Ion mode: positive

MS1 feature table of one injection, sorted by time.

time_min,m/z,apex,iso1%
4.06,243.885,1.0e1,-
4.08,380.838,2.1e1,-
4.08,384.840,1.8e1,-
4.08,378.838,1.3e1,-
4.10,159.967,1.8e1,-
4.11,155.970,1.2e1,-
4.11,121.957,6.1e0,-
4.13,128.954,2.3e1,-
4.13,187.923,1.8e1,-
4.15,124.956,1.7e1,-
4.15,179.069,8.1e0,-
4.17,185.985,2.3e1,-
4.17,108.515,1.3e1,-
4.17,185.927,1.3e1,-
4.18,126.970,1.8e1,-
4.18,281.053,1.7e1,-
4.18,112.018,1.6e1,-
4.20,355.116,9.1e0,-
4.20,102.965,8.2e0,-
4.20,445.746,4.7e0,-
4.23,297.077,2.5e1,-
4.23,304.859,1.5e1,-
4.25,383.839,2.0e1,-
4.25,128.032,7.1e0,-
4.27,162.058,2.1e1,-
4.27,189.923,9.1e0,-
4.30,176.969,1.5e1,-
4.30,111.967,8.1e0,-
4.32,182.962,2.6e1,-
4.32,153.126,1.0e1,-
4.35,110.978,1.5e1,-
4.35,159.963,1.4e1,-
4.35,298.859,1.2e1,-
4.37,267.896,2.0e1,-
4.37,384.836,1.3e1,-
4.37,161.969,1.1e1,-
4.37,337.822,9.1e0,-
4.39,297.083,2.5e1,-
4.39,144.964,1.6e1,-
4.40,184.920,1.7e1,-
4.40,223.988,9.1e0,-
4.40,165.984,7.1e0,-
4.42,141.988,2.1e1,-
4.42,382.840,1.9e1,-
4.44,112.959,1.7e1,-
4.44,299.889,7.1e0,-
4.45,250.864,1.1e1,-
4.47,380.836,1.9e1,-
4.47,102.507,1.8e1,-
4.49,816.339,2.3e1,-
4.49,293.871,1.0e1,-
4.51,100.959,2.3e1,-
4.51,158.004,1.8e1,-
4.51,181.926,1.6e1,-
4.51,153.961,1.6e1,-
4.51,153.130,8.1e0,-
4.51,171.148,6.1e0,-
4.51,102.095,5.1e0,-
4.52,116.968,1.8e1,-
4.54,126.967,1.9e1,-
4.54,313.911,1.1e1,-
4.56,112.957,1.6e1,-
4.56,145.050,1.4e1,-
4.56,445.757,4.7e0,-
4.57,128.034,1.1e1,-
4.59,208.940,9.1e0,-
4.61,159.966,1.5e1,-
4.62,185.987,2.0e1,-
4.62,381.840,1.3e1,-
4.64,156.969,1.6e1,-
4.64,183.927,7.1e0,-
4.66,384.840,1.4e1,-
4.66,383.834,1.3e1,-
4.68,124.960,1.9e1,-
4.68,236.930,1.1e1,-
4.69,100.957,2.6e1,-
4.69,118.957,1.3e1,-
4.69,201.008,6.1e0,-
4.71,236.936,1.1e1,-
4.73,187.922,2.0e1,-
4.73,397.161,1.6e1,-
4.73,155.970,1.2e1,-
4.73,189.928,9.1e0,-
4.73,101.095,5.1e0,-
4.76,257.850,1.0e1,-
4.78,109.969,1.5e1,-
4.78,260.880,1.5e1,-
4.78,211.430,1.1e1,-
4.80,112.957,2.7e1,-
4.80,297.082,2.1e1,-
4.80,103.962,1.6e1,-
4.80,159.962,1.6e1,-
4.80,243.886,1.4e1,-
4.80,102.095,6.1e0,-
4.80,121.961,6.1e0,-
4.80,145.052,5.1e0,-
4.80,100.729,4.1e0,-
4.81,373.125,1.4e1,-
4.81,102.012,1.0e1,-
4.83,179.071,1.3e1,-
4.83,128.028,9.1e0,-
4.85,114.970,2.0e1,-
4.85,380.848,1.4e1,-
4.86,111.969,8.1e0,-
4.90,155.006,1.3e1,-
4.91,171.972,1.9e1,-
4.93,707.119,1.9e1,-
4.93,189.979,1.6e1,-
4.95,235.966,1.9e1,-
4.97,223.061,1.6e1,-
5.00,224.063,1.9e1,-
5.03,740.458,1.8e1,-
5.03,155.003,1.4e1,-
5.05,118.964,1.0e1,-
5.07,159.964,1.9e1,-
5.07,302.855,1.7e1,-
5.08,539.229,1.8e1,-
5.08,243.887,1.6e1,-
5.08,124.960,1.5e1,-
5.08,301.856,1.4e1,-
5.10,380.831,1.3e1,-
5.12,191.036,1.9e1,-
5.12,382.833,1.2e1,-
5.12,298.858,1.1e1,-
5.12,113.938,9.5e0,-
5.12,102.950,5.4e0,-
5.14,231.049,2.0e1,-
5.14,195.991,7.1e0,-
5.14,253.845,4.1e0,-
5.15,155.007,1.5e1,-
5.15,100.620,6.5e0,-
5.17,384.844,1.5e1,-
5.17,195.915,6.1e0,-
5.19,142.991,2.5e1,-
5.19,116.971,1.8e1,-
5.19,313.902,1.5e1,-
5.19,304.852,1.5e1,-
5.19,144.961,9.3e0,-
5.19,100.455,7.1e0,-
5.20,322.994,2.4e1,-
5.20,183.924,1.0e1,-
5.20,128.032,9.1e0,-
5.22,189.924,1.0e1,-
5.22,153.124,9.1e0,-
5.24,108.516,1.4e1,-
5.29,135.969,2.5e1,-
5.29,378.841,7.1e0,-
5.29,146.960,6.8e0,-
5.31,149.935,1.9e1,-
5.31,111.970,7.1e0,-
5.32,335.058,2.0e1,-
5.32,281.045,2.0e1,-
5.32,103.962,1.4e1,-
5.32,342.821,4.1e0,-
5.34,335.050,1.9e1,-
5.34,124.956,1.5e1,-
5.34,537.110,1.4e1,-
5.34,341.889,9.1e0,-
5.36,155.004,2.2e1,-
5.36,126.966,1.8e1,-
5.36,300.855,1.4e1,-
5.37,110.978,1.1e1,-
5.39,184.920,1.7e1,-
5.39,298.862,1.7e1,-
5.39,313.892,1.2e1,-
5.39,179.067,9.1e0,-
5.39,201.005,7.1e0,-
5.39,121.958,6.1e0,-
5.41,185.986,2.6e1,-
5.41,178.990,2.5e1,-
5.41,208.941,1.2e1,-
5.42,185.921,2.0e1,-
5.42,381.835,1.0e1,-
5.42,118.961,8.6e0,-
5.44,207.066,1.4e1,-
5.44,155.969,1.4e1,-
5.44,313.908,1.3e1,-
5.44,293.885,1.0e1,-
5.44,109.515,5.6e0,-
5.46,158.003,1.7e1,-
5.46,108.514,1.2e1,-
5.46,386.846,7.1e0,-
5.46,255.858,7.1e0,-
5.46,188.981,6.6e0,-
5.48,153.958,1.6e1,-
5.48,156.994,1.1e1,-
5.48,663.281,7.7e0,-
5.49,117.932,2.0e1,-
5.49,181.923,1.7e1,-
5.51,102.506,2.0e1,-
5.53,149.993,5.1e0,-
5.54,116.968,2.1e1,-
5.54,108.515,1.7e1,-
5.54,265.905,7.1e0,-
5.54,204.980,4.5e0,-
5.56,112.014,1.9e1,-
5.56,183.923,1.6e1,-
5.58,185.924,2.0e1,-
5.59,298.859,1.6e1,-
5.59,165.981,8.1e0,-
5.59,161.969,8.1e0,-
5.59,110.959,8.1e0,-
5.59,149.027,7.6e0,-
5.61,302.854,1.8e1,-
5.63,142.959,2.5e1,-
5.63,201.008,7.1e0,-
5.63,108.902,6.2e0,-
5.65,267.890,1.8e1,-
5.66,185.985,2.2e1,-
5.66,156.970,1.9e1,-
5.66,149.933,1.4e1,-
5.68,100.084,1.3e1,-
5.68,100.243,6.1e0,-
5.70,252.857,1.1e1,-
5.71,110.977,1.2e1,-
5.73,142.992,2.5e1,-
5.73,281.048,1.6e1,-
5.75,666.285,2.6e1,-
5.75,112.960,2.3e1,-
5.75,155.002,2.2e1,-
5.75,156.962,1.2e1,-
5.75,615.278,1.0e1,-
5.75,382.839,9.1e0,-
5.75,272.869,9.1e0,-
5.76,181.927,2.3e1,-
5.76,147.955,1.8e1,-
5.76,156.988,1.7e1,-
5.76,384.838,1.5e1,-
5.76,124.960,1.5e1,-
5.76,551.136,1.3e1,-
5.76,155.968,1.2e1,-
5.78,119.959,2.4e1,-
5.78,118.959,1.1e1,-
5.78,335.058,7.1e0,-
5.78,299.082,6.1e0,-
5.80,102.011,1.5e1,-
5.80,242.890,6.1e0,-
5.82,304.852,2.2e1,-
5.82,317.050,1.2e1,-
5.82,188.976,1.1e1,-
5.82,109.512,9.1e0,-
5.83,109.967,1.5e1,-
5.85,281.056,1.8e1,-
5.85,153.958,1.6e1,-
5.85,161.968,7.9e0,-
5.85,262.973,6.1e0,-
5.87,117.932,2.0e1,-
5.87,236.166,1.3e1,-
5.87,155.976,1.2e1,-
5.87,102.954,9.1e0,-
5.87,195.917,8.1e0,-
5.88,155.970,1.1e1,-
5.90,306.894,8.3e0,-
5.90,383.843,8.1e0,-
5.90,133.925,6.1e0,-
5.92,124.957,1.7e1,-
5.92,118.963,1.2e1,-
5.92,171.150,1.1e1,-
5.92,165.982,1.0e1,-
5.95,385.122,9.1e0,-
5.95,305.247,6.1e0,-
5.97,297.078,2.0e1,20
5.97,155.004,1.8e1,-
5.97,116.967,1.7e1,-
5.97,100.360,5.6e0,-
5.99,185.986,2.7e1,-
5.99,243.885,2.3e1,-
5.99,179.990,8.1e0,-
6.00,184.926,2.6e1,-
6.00,156.970,1.7e1,-
6.00,631.272,1.1e1,-
6.00,338.864,7.5e0,-
6.02,146.957,1.1e1,-
6.02,633.247,1.0e1,-
6.02,108.906,9.1e0,-
6.02,144.988,8.1e0,-
6.02,207.061,7.1e0,-
6.04,142.960,2.0e1,-
6.04,223.060,9.1e0,-
6.05,467.076,8.1e0,-
6.07,145.929,2.1e1,-
6.07,267.892,2.0e1,-
6.07,452.076,1.8e1,-
6.07,127.039,1.1e1,-
6.07,102.094,7.1e0,-
6.07,133.932,4.1e0,-
6.09,149.932,2.3e1,-
6.09,184.928,2.2e1,-
6.09,109.513,8.1e0,-
6.10,258.879,1.9e1,-
6.10,211.430,1.2e1,-
6.12,158.003,1.7e1,-
6.14,188.982,1.1e1,-
6.16,109.970,1.7e1,-
6.16,267.897,1.5e1,-
6.17,295.892,1.5e1,-
6.17,118.959,1.4e1,-
6.17,391.288,1.1e1,-
6.17,260.881,1.1e1,-
6.19,297.082,2.0e1,-
6.19,154.999,1.9e1,-
6.19,106.907,6.8e0,-
6.21,281.053,1.8e1,-
6.21,111.967,1.2e1,-
6.22,156.990,1.6e1,-
6.22,156.968,1.3e1,-
6.22,171.145,1.2e1,-
6.22,100.929,8.5e0,-
6.24,185.984,2.5e1,-
6.24,300.861,1.3e1,-
6.26,142.961,1.8e1,-
6.26,110.974,1.7e1,-
6.26,245.884,1.3e1,-
6.29,135.971,2.6e1,-
6.29,201.007,1.0e1,-
6.29,102.009,1.0e1,-
6.29,202.424,6.1e0,-
6.31,147.934,1.6e1,-
6.31,380.841,7.1e0,-
6.33,184.922,2.1e1,-
6.33,100.840,7.1e0,-
6.34,124.958,1.8e1,-
6.34,144.963,1.5e1,-
6.34,383.832,9.1e0,-
6.36,267.890,1.6e1,-
6.36,308.891,9.1e0,-
6.38,599.120,2.6e1,-
6.38,100.140,6.1e0,-
6.39,103.961,1.2e1,-
6.41,207.098,1.8e1,-
6.41,233.971,1.8e1,-
6.41,116.971,1.5e1,-
6.41,158.006,1.4e1,-
6.41,421.193,1.2e1,-
6.41,282.052,1.1e1,-
6.41,179.069,1.0e1,-
6.41,149.987,1.0e1,-
6.41,171.145,8.1e0,-
6.43,109.966,1.5e1,-
6.43,189.926,1.4e1,-
6.43,262.885,1.1e1,-
6.43,223.985,1.0e1,-
6.43,317.048,5.1e0,-
6.44,303.860,2.0e1,-
6.46,183.924,1.7e1,-
6.46,146.959,1.4e1,-
6.46,223.992,1.1e1,-
6.48,145.928,2.1e1,-
6.48,155.971,1.5e1,-
6.50,142.961,2.0e1,-
6.50,153.959,1.9e1,-
6.50,110.979,1.4e1,-
6.50,252.854,1.0e1,-
6.50,131.970,7.8e0,-
6.50,163.970,5.1e0,-
6.51,391.284,1.6e1,-
6.51,442.773,5.1e0,-
6.53,178.989,2.6e1,-
6.56,302.852,1.7e1,-
6.58,181.926,1.7e1,-
6.58,382.834,6.1e0,-
6.60,183.927,1.6e1,-
6.60,113.013,8.1e0,-
6.60,335.054,5.2e0,-
6.63,297.083,2.3e1,-
6.63,153.128,1.7e1,-
6.63,305.252,8.1e0,-
6.67,250.862,9.1e0,-
6.67,223.057,7.1e0,-
6.68,105.957,6.1e0,-
6.70,108.906,5.1e0,-
6.72,184.927,1.7e1,-
6.72,281.047,1.4e1,-
6.72,409.000,1.0e1,-
6.72,101.071,8.9e0,-
6.72,100.353,7.1e0,-
6.73,100.077,1.2e1,-
6.73,223.067,9.1e0,-
6.75,181.121,2.1e1,-
6.75,295.875,1.0e1,-
6.75,385.833,6.1e0,-
6.77,126.968,2.2e1,-
6.77,156.992,1.8e1,-
6.77,408.986,1.0e1,-
6.78,159.966,1.9e1,-
6.78,147.932,1.5e1,-
6.80,303.871,2.1e1,-
6.80,302.846,1.6e1,-
6.80,156.968,1.6e1,-
6.80,244.891,8.1e0,-
6.80,437.767,5.1e0,-
6.82,124.958,2.2e1,-
6.82,245.879,1.6e1,-
6.82,100.753,8.7e0,-
6.85,185.923,2.6e1,-
6.89,100.955,2.6e1,-
6.89,142.991,2.6e1,-
6.89,158.004,1.7e1,-
6.89,301.849,1.3e1,-
6.89,697.220,9.1e0,-
